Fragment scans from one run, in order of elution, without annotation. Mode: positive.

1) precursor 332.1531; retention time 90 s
picco 105.0323 int. 2725
picco 106.0394 int. 476
picco 126.0946 int. 457
picco 142.9780 int. 419
picco 149.0593 int. 10000
picco 150.0631 int. 1200
picco 167.0805 int. 438
picco 209.1149 int. 400
picco 251.0277 int. 419
picco 288.0260 int. 438

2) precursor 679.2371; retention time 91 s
picco 140.0642 int. 651
picco 197.0243 int. 651
picco 205.0124 int. 755
picco 230.9341 int. 677
picco 243.0942 int. 573
picco 337.1053 int. 5913
picco 341.9010 int. 651
picco 365.1342 int. 10000
picco 366.1410 int. 1381
picco 481.0929 int. 703

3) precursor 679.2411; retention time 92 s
picco 323.0161 int. 688
picco 337.1030 int. 6274
picco 338.1036 int. 3037
picco 339.1053 int. 1003
picco 365.1348 int. 10000
picco 366.1380 int. 2493
picco 445.1972 int. 659
picco 496.5648 int. 659
picco 521.1171 int. 774
picco 604.9899 int. 717

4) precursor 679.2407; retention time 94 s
picco 165.0870 int. 505
picco 202.9225 int. 553
picco 218.0870 int. 505
picco 337.0290 int. 505
picco 337.1022 int. 5166
picco 338.1097 int. 889
picco 339.1010 int. 505
picco 365.1352 int. 10000
picco 366.1347 int. 3149
picco 367.1426 int. 1418

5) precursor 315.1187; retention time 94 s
picco 105.0322 int. 4600
picco 109.0267 int. 634
picco 149.0582 int. 10000
picco 150.0653 int. 1130
picco 150.9648 int. 579
picco 151.0609 int. 1074
picco 199.1088 int. 744
picco 223.0593 int. 826
picco 269.0948 int. 688
picco 313.1027 int. 606

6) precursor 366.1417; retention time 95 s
picco 105.0406 int. 1293
picco 181.0878 int. 1067
picco 210.0876 int. 1236
picco 211.0974 int. 1180
picco 255.0121 int. 1236
picco 267.2714 int. 1573
picco 287.1020 int. 1067
picco 335.0936 int. 1236
picco 346.1710 int. 1124
picco 366.1389 int. 10000

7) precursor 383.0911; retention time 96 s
picco 91.9407 int. 886
picco 105.0324 int. 849
picco 166.0539 int. 996
picco 181.0794 int. 1107
picco 182.0899 int. 996
picco 186.0413 int. 1107
picco 219.1186 int. 849
picco 221.0440 int. 1698
picco 225.1092 int. 1587
picco 383.0935 int. 10000

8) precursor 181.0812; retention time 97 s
picco 97.1011 int. 737
picco 97.9688 int. 1210
picco 116.9546 int. 708
picco 123.0419 int. 1387
picco 129.0405 int. 708
picco 137.0918 int. 1033
picco 138.0385 int. 767
picco 141.9575 int. 974
picco 159.9680 int. 1091
picco 181.0818 int. 10000

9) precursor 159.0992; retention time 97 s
picco 95.0841 int. 1755
picco 97.0631 int. 4106
picco 98.0665 int. 1943
picco 113.0951 int. 1317
picco 116.9761 int. 1567
picco 123.0764 int. 1881
picco 126.0454 int. 1066
picco 141.0903 int. 10000
picco 142.0934 int. 1755
picco 157.0786 int. 1943

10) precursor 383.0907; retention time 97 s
picco 128.9886 int. 652
picco 140.0499 int. 602
picco 185.0373 int. 1028
picco 185.1123 int. 627
picco 221.0416 int. 852
picco 225.0825 int. 602
picco 225.1061 int. 877
picco 226.1101 int. 1228
picco 321.0395 int. 677
picco 383.0934 int. 10000

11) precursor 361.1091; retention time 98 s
picco 105.0321 int. 4263
picco 106.0373 int. 904
picco 125.0211 int. 1022
picco 140.0475 int. 1709
picco 163.0739 int. 10000
picco 164.0777 int. 1002
picco 181.0471 int. 550
picco 199.0583 int. 3772
picco 230.0990 int. 668
picco 277.0847 int. 688

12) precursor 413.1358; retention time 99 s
picco 125.9985 int. 973
picco 149.0605 int. 973
picco 204.1165 int. 973
picco 251.0107 int. 934
picco 270.0511 int. 934
picco 285.0608 int. 1050
picco 326.0066 int. 973
picco 327.1290 int. 1245
picco 411.1253 int. 1323
picco 413.1411 int. 10000

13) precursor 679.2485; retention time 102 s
picco 123.0501 int. 494
picco 299.9561 int. 494
picco 337.1044 int. 5000
picco 338.1085 int. 2058
picco 365.1328 int. 10000
picco 366.1346 int. 3333
picco 478.0273 int. 535
picco 516.1590 int. 494

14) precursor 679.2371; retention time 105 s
picco 163.0801 int. 883
picco 317.1222 int. 520
picco 337.1036 int. 6924
picco 338.1083 int. 837
picco 339.1014 int. 498
picco 365.1323 int. 10000
picco 366.1413 int. 2014
picco 390.0170 int. 498
picco 411.0800 int. 543
picco 517.1713 int. 498

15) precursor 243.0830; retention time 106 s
picco 137.0215 int. 2886
picco 140.0462 int. 6680
picco 155.0689 int. 10000
picco 165.0557 int. 4387
picco 179.0724 int. 3875
picco 181.0489 int. 7666
picco 193.0484 int. 4744
picco 197.0811 int. 4902
picco 207.0625 int. 4150
picco 225.0746 int. 5415

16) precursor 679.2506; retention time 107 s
picco 337.1022 int. 7168
picco 338.1052 int. 2316
picco 339.1148 int. 899
picco 360.2459 int. 681
picco 365.1356 int. 10000
picco 366.1359 int. 5098
picco 367.1347 int. 1254
picco 473.1544 int. 845
picco 502.5685 int. 735
picco 528.9712 int. 681

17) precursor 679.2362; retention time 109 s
picco 176.9780 int. 595
picco 337.1036 int. 6475
picco 338.1078 int. 1625
picco 339.1095 int. 755
picco 355.0909 int. 595
picco 365.1354 int. 10000
picco 366.1382 int. 2380
picco 367.1407 int. 938
picco 466.4835 int. 572
picco 561.1668 int. 732

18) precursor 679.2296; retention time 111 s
picco 105.0297 int. 1292
picco 149.0580 int. 1401
picco 151.0379 int. 714
picco 163.0699 int. 714
picco 245.0905 int. 824
picco 337.1033 int. 7310
picco 338.1039 int. 2006
picco 365.1348 int. 10000
picco 366.1398 int. 2913
picco 367.1366 int. 1428

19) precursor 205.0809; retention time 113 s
picco 97.0247 int. 879
picco 105.0293 int. 1941
picco 121.0208 int. 952
picco 123.1119 int. 879
picco 147.0402 int. 6118
picco 155.0569 int. 1025
picco 157.0516 int. 916
picco 163.0041 int. 916
picco 168.1228 int. 989
picco 205.0820 int. 10000

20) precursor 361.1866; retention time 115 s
picco 105.0325 int. 4763
picco 123.0457 int. 1138
picco 163.0732 int. 10000
picco 164.0756 int. 1746
picco 196.0653 int. 455
picco 261.1154 int. 417
picco 266.1512 int. 455
picco 271.1368 int. 417
picco 319.0868 int. 417

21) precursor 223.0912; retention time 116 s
picco 98.0694 int. 452
picco 128.0421 int. 470
picco 159.0434 int. 434
picco 159.9684 int. 832
picco 161.0404 int. 524
picco 198.2093 int. 434
picco 205.0836 int. 1248
picco 206.0642 int. 434
picco 207.0950 int. 506
picco 223.0925 int. 10000

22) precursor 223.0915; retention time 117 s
picco 107.0823 int. 239
picco 141.9576 int. 864
picco 169.0848 int. 267
picco 183.1028 int. 285
picco 186.1188 int. 441
picco 205.0814 int. 248
picco 207.0652 int. 248
picco 207.0982 int. 505
picco 207.1359 int. 322
picco 223.0934 int. 10000

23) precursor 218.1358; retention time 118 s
picco 99.0448 int. 560
picco 106.0395 int. 504
picco 107.0889 int. 522
picco 125.0621 int. 560
picco 155.1031 int. 1493
picco 164.0109 int. 485
picco 165.0897 int. 1921
picco 167.1081 int. 690
picco 183.1012 int. 10000
picco 184.1053 int. 952

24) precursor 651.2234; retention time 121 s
picco 123.0435 int. 2279
picco 139.0370 int. 3540
picco 140.0376 int. 1394
picco 147.0430 int. 1072
picco 161.0605 int. 1153
picco 291.0846 int. 10000
picco 292.0869 int. 2360
picco 301.0864 int. 1126
picco 337.1037 int. 8657
picco 338.1043 int. 2386

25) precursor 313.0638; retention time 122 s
picco 105.0342 int. 4939
picco 149.0592 int. 10000
picco 150.0625 int. 1741
picco 152.9719 int. 891
picco 153.0014 int. 1012
picco 253.0347 int. 931
picco 255.0596 int. 931
picco 289.0184 int. 931
picco 295.1207 int. 931
picco 311.2531 int. 972

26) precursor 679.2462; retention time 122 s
picco 123.0403 int. 639
picco 139.0378 int. 565
picco 221.1273 int. 712
picco 337.1037 int. 9556
picco 338.1053 int. 2998
picco 365.1345 int. 10000
picco 366.1386 int. 2040
picco 396.0870 int. 614
picco 445.0375 int. 590
picco 593.1551 int. 590

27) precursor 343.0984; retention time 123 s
picco 105.0326 int. 3110
picco 106.0373 int. 751
picco 163.0740 int. 10000
picco 164.0767 int. 1420
picco 181.0479 int. 5723
picco 196.0793 int. 626
picco 199.0560 int. 647
picco 317.1083 int. 773
picco 325.0872 int. 1315
picco 327.0809 int. 689

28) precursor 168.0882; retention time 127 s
picco 117.0892 int. 2637
picco 118.0958 int. 764
picco 125.0919 int. 637
picco 131.1067 int. 2874
picco 139.0692 int. 836
picco 149.1164 int. 10000
picco 150.1195 int. 2236
picco 151.0779 int. 745
picco 166.1403 int. 782
picco 168.0897 int. 4382

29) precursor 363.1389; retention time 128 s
picco 123.0436 int. 3542
picco 155.0843 int. 1600
picco 160.0577 int. 1543
picco 163.0749 int. 10000
picco 164.0782 int. 5659
picco 167.0707 int. 7373
picco 171.0980 int. 2856
picco 232.1186 int. 4114
picco 313.1030 int. 2229
picco 345.0877 int. 2285

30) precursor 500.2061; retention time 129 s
picco 123.0415 int. 609
picco 137.0591 int. 10000
picco 138.0626 int. 1015
picco 182.0338 int. 584
picco 208.0813 int. 584
picco 213.0936 int. 609
picco 215.0532 int. 609
picco 285.1153 int. 1142
picco 303.1220 int. 2893
picco 304.1258 int. 1091

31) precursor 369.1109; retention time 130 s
picco 171.1029 int. 472
picco 185.0794 int. 962
picco 186.1067 int. 454
picco 263.0501 int. 490
picco 279.0544 int. 490
picco 285.0913 int. 508
picco 295.0836 int. 690
picco 367.1426 int. 1089
picco 367.2064 int. 762
picco 369.1147 int. 10000

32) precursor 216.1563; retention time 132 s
picco 95.0869 int. 641
picco 125.0598 int. 1128
picco 130.1200 int. 1564
picco 155.0693 int. 974
picco 181.0833 int. 897
picco 194.0717 int. 667
picco 198.1468 int. 10000
picco 199.0933 int. 2025
picco 199.1497 int. 1077
picco 216.1595 int. 3462

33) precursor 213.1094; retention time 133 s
picco 107.0482 int. 2417
picco 135.0809 int. 1326
picco 153.0904 int. 955
picco 163.0755 int. 2300
picco 164.0784 int. 897
picco 167.0691 int. 10000
picco 181.0824 int. 1111
picco 195.1022 int. 3081
picco 198.1482 int. 1150
picco 213.1088 int. 1072

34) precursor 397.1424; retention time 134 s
picco 151.0699 int. 4241
picco 159.0710 int. 3637
picco 167.0704 int. 5152
picco 185.0422 int. 4393
picco 195.1174 int. 4546
picco 196.1268 int. 3637
picco 209.0780 int. 10000
picco 213.1070 int. 3637
picco 214.1217 int. 3637
picco 235.1589 int. 3787

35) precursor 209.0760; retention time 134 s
picco 105.0332 int. 405
picco 149.0590 int. 870
picco 149.0981 int. 385
picco 178.0600 int. 573
picco 181.0849 int. 316
picco 194.0563 int. 1462
picco 195.0603 int. 435
picco 207.0942 int. 366
picco 207.1396 int. 356
picco 209.0779 int. 10000

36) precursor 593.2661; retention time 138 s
picco 146.0443 int. 839
picco 217.0549 int. 778
picco 251.1239 int. 10000
picco 252.1274 int. 2754
picco 337.1007 int. 3145
picco 338.1047 int. 898
picco 365.1319 int. 2786
picco 366.1370 int. 839
picco 433.1527 int. 2006
picco 481.3503 int. 808

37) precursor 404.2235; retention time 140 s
picco 105.0306 int. 948
picco 123.0415 int. 1274
picco 123.1157 int. 2124
picco 139.0332 int. 850
picco 165.0640 int. 883
picco 189.1259 int. 2124
picco 207.1376 int. 10000
picco 208.1390 int. 3464
picco 225.1481 int. 2942
picco 340.0693 int. 915

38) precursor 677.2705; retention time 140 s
picco 105.0387 int. 867
picco 291.0859 int. 2109
picco 292.0836 int. 867
picco 337.1030 int. 5522
picco 360.1896 int. 751
picco 365.1339 int. 10000
picco 366.1427 int. 954
picco 367.1352 int. 1821
picco 401.1567 int. 781
picco 462.1313 int. 781

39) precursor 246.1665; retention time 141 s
picco 99.0442 int. 1444
picco 152.1154 int. 1444
picco 153.0902 int. 5737
picco 154.0952 int. 1444
picco 167.1096 int. 1549
picco 169.1193 int. 2571
picco 193.1243 int. 2922
picco 209.1163 int. 1409
picco 211.1313 int. 10000
picco 229.1431 int. 1655

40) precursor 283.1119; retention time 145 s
picco 139.0754 int. 957
picco 177.0504 int. 694
picco 191.1059 int. 622
picco 211.0895 int. 622
picco 213.1059 int. 670
picco 249.1068 int. 598
picco 259.0189 int. 909
picco 265.1390 int. 694
picco 281.1356 int. 3230
picco 283.1138 int. 10000

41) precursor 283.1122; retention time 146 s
picco 119.0886 int. 2524
picco 149.1009 int. 2614
picco 210.0819 int. 3695
picco 211.0992 int. 3334
picco 249.1443 int. 3063
picco 264.1797 int. 2975
picco 265.1416 int. 6488
picco 281.0994 int. 5589
picco 281.1379 int. 10000
picco 283.1097 int. 4867

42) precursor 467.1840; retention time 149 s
picco 139.0729 int. 806
picco 192.0358 int. 806
picco 262.1087 int. 839
picco 272.0641 int. 806
picco 281.1321 int. 1913
picco 298.1066 int. 839
picco 339.1052 int. 939
picco 342.1140 int. 839
picco 451.1992 int. 806
picco 467.1880 int. 10000

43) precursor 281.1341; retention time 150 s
picco 111.0830 int. 1361
picco 169.0830 int. 1361
picco 172.1342 int. 1315
picco 210.1595 int. 1315
picco 226.1609 int. 1221
picco 249.0687 int. 1221
picco 255.0882 int. 1221
picco 265.1422 int. 2771
picco 279.1173 int. 1549
picco 281.1350 int. 10000

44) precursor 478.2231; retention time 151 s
picco 107.0496 int. 3677
picco 115.0364 int. 7231
picco 133.0485 int. 10000
picco 149.0588 int. 2820
picco 149.0945 int. 3701
picco 150.0752 int. 2598
picco 209.1164 int. 3530
picco 263.1235 int. 5244
picco 295.1017 int. 4780
picco 329.1611 int. 2549

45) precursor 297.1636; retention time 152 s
picco 127.1102 int. 1095
picco 137.1384 int. 1533
picco 159.0809 int. 1058
picco 179.0018 int. 1168
picco 211.1639 int. 1168
picco 237.1072 int. 1168
picco 239.2335 int. 1168
picco 245.1250 int. 1423
picco 257.2457 int. 2554
picco 297.1650 int. 10000

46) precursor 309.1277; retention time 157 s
picco 143.1064 int. 826
picco 191.1415 int. 765
picco 196.0905 int. 978
picco 213.1171 int. 795
picco 216.1156 int. 765
picco 234.0860 int. 1254
picco 253.0192 int. 826
picco 273.1870 int. 795
picco 307.1532 int. 1406
picco 309.1304 int. 10000

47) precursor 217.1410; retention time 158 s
picco 95.0836 int. 1859
picco 105.0331 int. 2007
picco 105.0691 int. 1561
picco 107.0859 int. 1785
picco 113.0940 int. 2751
picco 125.0952 int. 3420
picco 131.1045 int. 1301
picco 175.0814 int. 1152
picco 185.1166 int. 2119
picco 217.1423 int. 10000

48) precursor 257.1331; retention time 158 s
picco 111.0838 int. 935
picco 124.0844 int. 695
picco 163.0731 int. 2255
picco 165.0845 int. 935
picco 177.0917 int. 887
picco 205.0835 int. 1247
picco 221.1539 int. 720
picco 225.1457 int. 1031
picco 239.1296 int. 959
picco 257.1339 int. 10000

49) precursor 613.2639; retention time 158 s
picco 121.0642 int. 1423
picco 147.1197 int. 3279
picco 217.1205 int. 3809
picco 235.1314 int. 1655
picco 253.1411 int. 6753
picco 271.1489 int. 2218
picco 289.1627 int. 10000
picco 290.1692 int. 2549
picco 366.1399 int. 1458
picco 381.1838 int. 1589

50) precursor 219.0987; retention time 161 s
picco 129.0700 int. 1467
picco 131.0863 int. 1100
picco 155.0673 int. 1272
picco 157.0630 int. 1272
picco 158.0679 int. 1149
picco 159.0802 int. 2299
picco 189.0890 int. 4548
picco 201.0908 int. 2128
picco 217.1046 int. 1711
picco 219.0997 int. 10000

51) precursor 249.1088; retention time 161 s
picco 115.0517 int. 587
picco 116.0625 int. 526
picco 141.0691 int. 1065
picco 144.0545 int. 649
picco 173.0980 int. 698
picco 187.0743 int. 649
picco 189.0908 int. 526
picco 231.1001 int. 698
picco 247.0930 int. 722
picco 249.1104 int. 10000

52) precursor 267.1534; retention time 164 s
picco 105.0374 int. 782
picco 115.0531 int. 728
picco 160.0754 int. 728
picco 177.0520 int. 836
picco 213.1289 int. 836
picco 249.1102 int. 1186
picco 251.1236 int. 944
picco 265.1051 int. 1078
picco 265.1394 int. 970
picco 267.1568 int. 10000

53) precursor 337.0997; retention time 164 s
picco 112.0386 int. 549
picco 119.0483 int. 752
picco 197.0270 int. 549
picco 245.1125 int. 671
picco 281.1670 int. 529
picco 297.0332 int. 529
picco 310.0985 int. 549
picco 318.0861 int. 549
picco 335.1404 int. 772
picco 337.1029 int. 10000

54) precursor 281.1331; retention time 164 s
picco 109.0642 int. 1035
picco 125.0957 int. 787
picco 139.0350 int. 807
picco 149.0233 int. 1118
picco 227.1277 int. 807
picco 265.1367 int. 1284
picco 266.1447 int. 911
picco 279.1175 int. 1139
picco 279.1529 int. 952
picco 281.1356 int. 10000

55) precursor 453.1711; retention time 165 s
picco 140.0448 int. 1320
picco 153.0540 int. 1350
picco 155.0707 int. 1841
picco 181.0494 int. 10000
picco 182.0522 int. 1350
picco 199.0603 int. 1656
picco 209.0782 int. 1932
picco 227.0894 int. 4663
picco 325.0917 int. 1411
picco 343.1008 int. 1472

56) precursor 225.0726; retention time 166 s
picco 105.0307 int. 623
picco 105.0692 int. 664
picco 119.0491 int. 789
picco 147.0428 int. 816
picco 175.0385 int. 3831
picco 176.0435 int. 816
picco 207.0647 int. 10000
picco 207.1012 int. 636
picco 208.0665 int. 2462
picco 209.1546 int. 1121

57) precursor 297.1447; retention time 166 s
picco 165.0683 int. 2742
picco 189.0675 int. 2141
picco 191.0850 int. 2245
picco 211.0732 int. 2010
picco 223.0728 int. 2690
picco 237.0898 int. 7988
picco 258.0794 int. 2115
picco 261.1265 int. 4438
picco 279.1378 int. 10000
picco 280.1388 int. 3159

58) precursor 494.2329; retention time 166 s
picco 191.0804 int. 1598
picco 211.0733 int. 2664
picco 223.0739 int. 1982
picco 231.0760 int. 1272
picco 233.0986 int. 1301
picco 237.0909 int. 2426
picco 261.1245 int. 1746
picco 279.1362 int. 4912
picco 297.1467 int. 10000
picco 298.1502 int. 1864

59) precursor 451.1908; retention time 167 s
picco 167.0662 int. 1443
picco 191.0791 int. 1034
picco 254.0481 int. 1082
picco 329.1382 int. 1682
picco 341.1442 int. 1226
picco 346.1417 int. 1370
picco 347.1453 int. 10000
picco 348.1473 int. 1443
picco 349.1538 int. 1490
picco 421.1835 int. 3606

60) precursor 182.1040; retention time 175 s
picco 107.0696 int. 1223
picco 163.1321 int. 10000
picco 164.1353 int. 740
picco 182.1054 int. 1499

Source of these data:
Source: Homo sapiens
Acquired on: maXis
Material: skin swab
Study: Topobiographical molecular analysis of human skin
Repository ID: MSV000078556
